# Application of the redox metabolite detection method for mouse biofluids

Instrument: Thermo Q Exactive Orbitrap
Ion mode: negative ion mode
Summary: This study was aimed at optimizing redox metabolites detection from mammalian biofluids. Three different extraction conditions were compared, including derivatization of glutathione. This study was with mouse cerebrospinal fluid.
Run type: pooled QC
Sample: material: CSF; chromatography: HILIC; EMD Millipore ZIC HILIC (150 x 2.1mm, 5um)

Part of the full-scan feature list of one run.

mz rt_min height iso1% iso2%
148.988 2.87 7.9e4 - -
310.003 2.87 6.0e4 - -
134.047 2.87 4.3e4 - -
241.145 2.87 3.3e4 - -
201.113 2.87 2.8e4 - -
179.992 2.89 9.6e4 - -
262.974 2.89 9.5e4 - -
204.051 2.89 5.7e4 - -
244.946 2.89 4.4e4 - -
714.928 2.89 4.0e4 - -
186.041 2.89 3.6e4 - -
99.045 2.89 3.0e4 - -
221.182 2.89 2.9e4 - -
194.006 2.89 2.7e4 - -
121.998 2.89 2.7e4 - -
306.964 2.91 7.2e4 - -
136.994 2.92 2.6e5 - -
178.984 2.92 1.4e5 - -
442.932 2.92 1.2e5 - -
96.977 2.92 9.9e4 - -
157.007 2.92 7.7e4 - -
394.966 2.92 5.7e4 - -
178.981 2.92 4.5e4 - -
222.971 2.92 4.1e4 - -
444.927 2.92 4.1e4 - -
500.921 2.92 3.4e4 - -
159.103 2.92 3.1e4 - -
220.936 2.92 2.9e4 - -
320.896 2.92 2.8e4 - -
149.002 2.94 3.2e4 - -
120.995 2.94 2.9e4 - -
144.030 2.97 1.3e5 - -
219.969 2.97 6.2e4 - -
220.147 2.97 3.9e4 - -
206.950 2.97 3.5e4 - -
257.067 2.97 3.3e4 - -
233.030 2.97 3.1e4 - -
84.009 2.99 9.6e4 - -
273.025 2.99 5.1e4 - -
166.985 2.99 4.1e4 - -
131.035 2.99 4.1e4 - -
366.970 3.02 3.6e5 - -
224.978 3.02 2.6e5 - -
179.000 3.02 1.1e5 - -
121.983 3.02 7.4e4 - -
165.992 3.02 6.7e4 - -
324.949 3.02 5.9e4 - -
298.914 3.02 3.6e4 - -
311.915 3.02 3.3e4 - -
368.966 3.02 3.0e4 - -
142.051 3.02 2.8e4 - -
194.011 3.04 3.3e5 - -
105.019 3.04 3.1e5 - -
114.936 3.04 1.9e5 - -
122.007 3.04 1.8e5 - -
179.989 3.04 1.7e5 - -
123.902 3.04 1.3e5 - -
105.936 3.04 1.2e5 - -
165.997 3.04 1.1e5 - -
132.930 3.04 1.1e5 - -
116.935 3.04 1.0e5 - -
469.957 3.04 8.4e4 - -
114.020 3.04 6.1e4 - -
148.023 3.04 5.8e4 - -
107.934 3.04 4.9e4 - -
470.948 3.04 4.9e4 - -
257.982 3.04 4.9e4 - -
190.036 3.04 4.5e4 - -
155.046 3.04 4.1e4 - -
170.028 3.04 4.1e4 - -
508.946 3.04 3.9e4 - -
172.025 3.04 3.8e4 - -
137.024 3.04 3.2e4 - -
244.985 3.04 3.1e4 - -
150.998 3.04 2.8e4 - -
130.931 3.07 2.1e5 - -
178.985 3.07 1.1e5 - -
183.984 3.07 5.5e4 - -
196.867 3.07 3.9e4 - -
287.997 3.07 3.8e4 - -
125.024 3.07 3.6e4 - -
293.052 3.07 3.5e4 - -
93.035 3.09 2.0e5 - -
124.994 3.09 9.8e4 - -
185.118 3.09 4.3e4 - -
96.985 3.09 3.3e4 - -
222.993 3.09 3.2e4 - -
116.080 3.09 3.1e4 - -
726.866 3.09 2.8e4 - -
107.991 3.12 3.1e5 - -
378.988 3.12 1.8e5 21 -
205.035 3.12 8.8e4 - -
100.040 3.12 6.4e4 - -
135.002 3.12 5.4e4 - -
122.033 3.12 5.3e4 - -
243.015 3.12 4.5e4 - -
214.833 3.12 4.4e4 - -
212.835 3.12 4.0e4 - -
194.869 3.12 3.7e4 - -
91.040 3.12 2.8e4 - -
224.986 3.14 3.4e4 - -
461.908 3.14 1.7e5 - -
480.891 3.14 1.2e5 12 18
387.957 3.14 3.9e4 - -
353.201 3.14 3.2e4 - -
153.975 3.14 2.7e4 - -
396.999 3.17 4.2e5 - -
174.041 3.17 2.4e5 - -
151.963 3.17 2.4e5 - -
490.882 3.17 7.7e4 - -
161.046 3.17 5.6e4 - -
179.003 3.17 5.5e4 - -
283.256 3.17 3.4e4 - -
238.977 3.17 2.7e4 - -
533.992 3.17 2.7e4 - -
259.046 3.19 6.0e4 - -
124.994 3.19 3.1e5 - -
117.056 3.19 1.8e5 - -
152.983 3.19 1.4e5 - -
123.009 3.19 1.4e5 - -
158.010 3.19 1.0e5 - -
168.966 3.19 9.6e4 - -
216.933 3.19 8.9e4 - -
169.087 3.19 5.2e4 - -
143.035 3.19 4.7e4 - -
366.000 3.19 3.8e4 - -
149.097 3.19 3.6e4 - -
311.296 3.19 3.6e4 - -
154.967 3.19 3.6e4 - -
150.998 3.19 3.4e4 - -
313.165 3.19 2.9e4 - -
152.971 3.22 3.3e5 - -
365.951 3.22 5.5e4 - -
186.114 3.22 4.5e4 - -
131.035 3.22 4.2e4 - -
115.004 3.22 3.9e4 - -
152.035 3.22 3.6e4 - -
414.920 3.22 3.5e4 - -
298.156 3.22 3.4e4 - -
301.995 3.24 4.1e4 - -
392.986 3.24 1.5e5 22 14
96.977 3.24 1.2e5 - -
177.997 3.24 7.2e4 - -
694.894 3.24 6.1e4 18 29
230.994 3.24 4.5e4 - -
149.991 3.24 4.2e4 - -
462.901 3.26 5.8e4 - -
261.025 3.26 5.5e4 - -
260.923 3.27 1.7e5 - -
148.988 3.27 8.8e4 - -
908.840 3.27 4.7e4 - -
240.997 3.27 4.5e4 - -
886.858 3.27 4.3e4 - -
99.045 3.27 3.8e4 - -
454.317 3.27 3.6e4 - -
298.943 3.29 5.1e4 - -
220.147 3.29 4.5e4 - -
93.019 3.29 4.1e4 - -
322.989 3.29 3.1e4 - -
422.941 3.31 3.5e4 - -
242.004 3.32 5.5e4 - -
168.992 3.32 5.0e4 - -
127.004 3.32 4.9e4 - -
146.025 3.32 4.5e4 - -
246.989 3.32 3.4e4 - -
427.035 3.32 3.0e4 - -
112.987 3.34 1.4e5 - -
488.912 3.34 8.7e4 - -
322.980 3.34 8.3e4 - -
608.888 3.34 2.7e4 - -
854.887 3.37 3.2e5 41 45
151.999 3.37 1.8e5 - -
426.976 3.37 1.5e5 - -
404.929 3.37 1.1e5 - -
898.849 3.37 1.1e5 - -
230.962 3.37 9.6e4 - -
450.915 3.37 7.2e4 - -
398.001 3.37 7.0e4 - -
672.910 3.37 6.9e4 - -
225.186 3.37 6.7e4 - -
188.953 3.37 6.3e4 - -
224.083 3.37 5.2e4 - -
283.256 3.37 4.9e4 - -
258.977 3.37 4.6e4 - -
257.239 3.37 3.7e4 - -
876.868 3.39 3.4e5 42 35
167.994 3.39 3.1e5 - -
184.969 3.39 1.9e5 - -
184.952 3.39 1.7e5 - -
426.898 3.39 1.5e5 - -
106.996 3.39 1.2e5 - -
262.962 3.39 8.6e4 - -
183.953 3.39 7.8e4 - -
375.940 3.39 7.1e4 - -
186.005 3.39 6.7e4 - -
172.954 3.39 6.1e4 - -
341.957 3.39 4.8e4 - -
95.991 3.39 4.4e4 - -
305.212 3.39 3.8e4 - -
294.969 3.39 3.8e4 - -
